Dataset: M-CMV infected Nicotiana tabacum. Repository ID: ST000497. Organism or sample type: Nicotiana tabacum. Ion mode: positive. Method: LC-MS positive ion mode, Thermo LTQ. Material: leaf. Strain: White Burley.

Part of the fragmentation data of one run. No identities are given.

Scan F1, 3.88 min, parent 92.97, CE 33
peaks <- data.frame(mz_array = c(60.82, 74.93, 92.84),
  intensity_array = c(41, 5, 100))

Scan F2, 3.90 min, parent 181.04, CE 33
peaks <- data.frame(mz_array = c(131.95, 132.94, 133.95, 135.02, 148.97, 162.01, 163.05),
  intensity_array = c(6, 71, 100, 19, 5, 5, 30))

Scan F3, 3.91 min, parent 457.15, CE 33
peaks <- data.frame(mz_array = c(133.05, 191.14, 209.14, 403.40, 420.99, 439.17),
  intensity_array = c(6, 44, 22, 3, 27, 100))

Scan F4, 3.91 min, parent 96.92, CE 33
peaks <- data.frame(mz_array = c(55.02, 96.90),
  intensity_array = c(1, 100))

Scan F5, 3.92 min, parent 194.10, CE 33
peaks <- data.frame(mz_array = c(165.96, 166.95),
  intensity_array = c(100, 12))

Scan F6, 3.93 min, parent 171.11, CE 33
peaks <- data.frame(mz_array = c(71.88, 88.89, 110.99, 111.99, 124.01, 125.07, 134.96, 138.92, 142.05, 143.04, 152.13, 153.09, 156.12),
  intensity_array = c(11, 100, 3, 5, 4, 5, 3, 6, 10, 3, 11, 26, 4))

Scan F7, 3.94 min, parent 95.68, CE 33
peaks <- data.frame(mz_array = c(62.94, 66.95, 67.94, 95.78),
  intensity_array = c(1, 1, 1, 100))

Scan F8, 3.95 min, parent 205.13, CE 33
peaks <- data.frame(mz_array = c(149.05, 169.06, 170.01, 186.09, 187.10, 188.06),
  intensity_array = c(8, 10, 24, 54, 100, 6))

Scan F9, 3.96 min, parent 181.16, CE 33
peaks <- data.frame(mz_array = c(132.15, 133.10, 134.09, 135.03, 148.87, 162.06, 163.03, 164.08),
  intensity_array = c(9, 67, 100, 24, 5, 5, 31, 3))

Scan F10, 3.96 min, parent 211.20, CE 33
peaks <- data.frame(mz_array = c(99.91, 148.95, 150.08, 151.12, 153.16, 164.25, 165.18, 169.01, 174.98, 177.93, 179.00, 182.22, 183.08, 190.13, 192.26, 193.13, 194.10, 196.22),
  intensity_array = c(4, 82, 8, 11, 5, 4, 6, 4, 10, 35, 21, 6, 8, 4, 40, 100, 26, 5))

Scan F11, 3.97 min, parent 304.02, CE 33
peaks <- data.frame(mz_array = c(135.00, 135.94, 199.15, 285.21, 286.13, 286.85),
  intensity_array = c(8, 4, 18, 8, 9, 100))

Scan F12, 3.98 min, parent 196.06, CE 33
peaks <- data.frame(mz_array = c(148.91, 149.92, 163.18, 163.95, 178.00, 181.64),
  intensity_array = c(3, 100, 13, 44, 3, 3))

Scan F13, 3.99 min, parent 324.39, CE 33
peaks <- data.frame(mz_array = c(172.09, 190.06, 191.09, 293.18, 294.25, 295.29),
  intensity_array = c(6, 51, 10, 9, 100, 27))

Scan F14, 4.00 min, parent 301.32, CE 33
peaks <- data.frame(mz_array = c(132.96, 133.94, 270.30, 271.29),
  intensity_array = c(100, 77, 6, 7))

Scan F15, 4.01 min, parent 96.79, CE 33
peaks <- data.frame(mz_array = c(95.87, 96.97),
  intensity_array = c(100, 63))

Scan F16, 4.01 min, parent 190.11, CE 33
peaks <- data.frame(mz_array = c(155.20, 172.85),
  intensity_array = c(5, 100))

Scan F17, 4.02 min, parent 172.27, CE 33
peaks <- data.frame(mz_array = c(109.02, 136.99, 154.02, 155.17),
  intensity_array = c(8, 4, 100, 11))

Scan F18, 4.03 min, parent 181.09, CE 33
peaks <- data.frame(mz_array = c(132.07, 133.07, 134.06, 135.04, 148.86, 162.05, 162.98, 164.11),
  intensity_array = c(7, 66, 100, 23, 5, 6, 33, 4))

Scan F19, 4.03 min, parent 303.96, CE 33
peaks <- data.frame(mz_array = c(199.04, 285.25, 286.81),
  intensity_array = c(19, 7, 100))

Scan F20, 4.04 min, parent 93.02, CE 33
peaks <- data.frame(mz_array = c(60.86, 62.01, 74.92, 92.85),
  intensity_array = c(41, 1, 1, 100))

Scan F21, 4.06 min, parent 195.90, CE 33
peaks <- data.frame(mz_array = c(134.10, 163.12, 163.97, 177.07, 178.08, 179.02, 181.82),
  intensity_array = c(5, 41, 100, 7, 5, 3, 4))

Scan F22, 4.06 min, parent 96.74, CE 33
peaks <- data.frame(mz_array = c(95.91, 96.95),
  intensity_array = c(100, 64))

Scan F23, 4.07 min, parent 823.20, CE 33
peaks <- data.frame(mz_array = c(506.32, 538.21, 627.33, 628.36, 641.56, 643.47, 659.31, 660.26, 661.24, 668.34, 700.26, 773.54, 789.39, 790.60, 791.41, 803.53, 804.93, 805.54),
  intensity_array = c(8, 42, 30, 19, 8, 11, 100, 49, 11, 8, 14, 12, 10, 10, 19, 9, 17, 37))

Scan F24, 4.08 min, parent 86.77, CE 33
peaks <- data.frame(mz_array = c(68.82, 86.97),
  intensity_array = c(1, 100))

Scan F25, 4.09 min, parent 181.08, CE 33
peaks <- data.frame(mz_array = c(132.11, 133.07, 134.10, 135.07, 148.87, 162.24, 163.06),
  intensity_array = c(5, 45, 60, 12, 4, 5, 100))

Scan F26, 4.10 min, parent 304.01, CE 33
peaks <- data.frame(mz_array = c(198.91, 285.31, 286.34, 287.00),
  intensity_array = c(21, 8, 25, 100))

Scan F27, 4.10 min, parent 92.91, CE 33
peaks <- data.frame(mz_array = c(60.85, 92.84),
  intensity_array = c(47, 100))

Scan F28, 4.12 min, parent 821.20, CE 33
peaks <- data.frame(mz_array = c(303.21, 583.59, 627.49, 641.42, 659.37, 789.36, 803.43),
  intensity_array = c(7, 5, 42, 25, 100, 7, 28))

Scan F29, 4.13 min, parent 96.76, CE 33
peaks <- data.frame(mz_array = c(95.96, 96.90),
  intensity_array = c(100, 62))

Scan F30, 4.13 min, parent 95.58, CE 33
peaks <- data.frame(mz_array = c(94.94, 95.94),
  intensity_array = c(46, 100))
